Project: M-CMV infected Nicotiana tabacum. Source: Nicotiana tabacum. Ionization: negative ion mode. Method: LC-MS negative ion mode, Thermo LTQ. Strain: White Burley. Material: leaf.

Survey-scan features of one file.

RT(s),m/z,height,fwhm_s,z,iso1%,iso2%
372,846.8,6.0e3,8,-,-,-
372,936.6,4.0e3,5,-,-,-
372,735.5,3.6e3,4,-,-,-
372,553.0,1.9e3,3,-,-,-
372,882.3,1.4e3,3,-,-,-
372,748.6,1.3e3,4,-,-,-
372,863.5,7.7e3,2,-,-,-
372,337.6,4.8e3,3,1,32,-
372,860.5,3.7e3,5,-,-,-
372,665.2,2.9e3,4,-,-,-
372,209.2,1.9e3,6,-,-,-
372,465.7,1.8e3,5,-,-,-
372,222.4,1.4e3,4,-,-,-
373,354.8,6.9e3,4,-,-,-
373,732.8,5.8e3,3,1,56,-
373,829.7,5.5e3,3,-,-,-
373,523.6,2.9e3,2,-,-,-
373,839.1,2.8e3,3,1,72,-
373,687.5,2.1e3,7,-,-,-
373,625.3,2.0e3,6,-,-,-
373,237.3,1.8e3,3,-,-,-
373,267.3,1.7e3,6,-,-,-
373,538.6,1.6e3,4,-,-,-
373,978.7,1.5e3,5,-,-,-
373,973.7,1.5e3,3,-,-,-
373,583.7,1.4e3,3,-,-,-
373,204.4,1.3e3,4,-,-,-
373,675.3,1.0e4,2,1,35,26
373,662.1,7.9e3,2,-,-,-
373,774.8,7.4e3,3,-,-,-
373,365.3,6.3e3,3,-,-,-
373,938.6,6.1e3,6,1,46,-
373,831.0,5.6e3,3,-,-,-
373,674.7,5.6e3,3,-,-,-
373,400.5,5.4e3,3,-,-,-
373,367.4,5.3e3,3,-,-,-
373,392.9,4.9e3,5,-,-,-
373,685.5,4.1e3,2,-,-,-
373,923.6,4.0e3,3,-,-,-
373,642.4,4.0e3,3,-,-,-
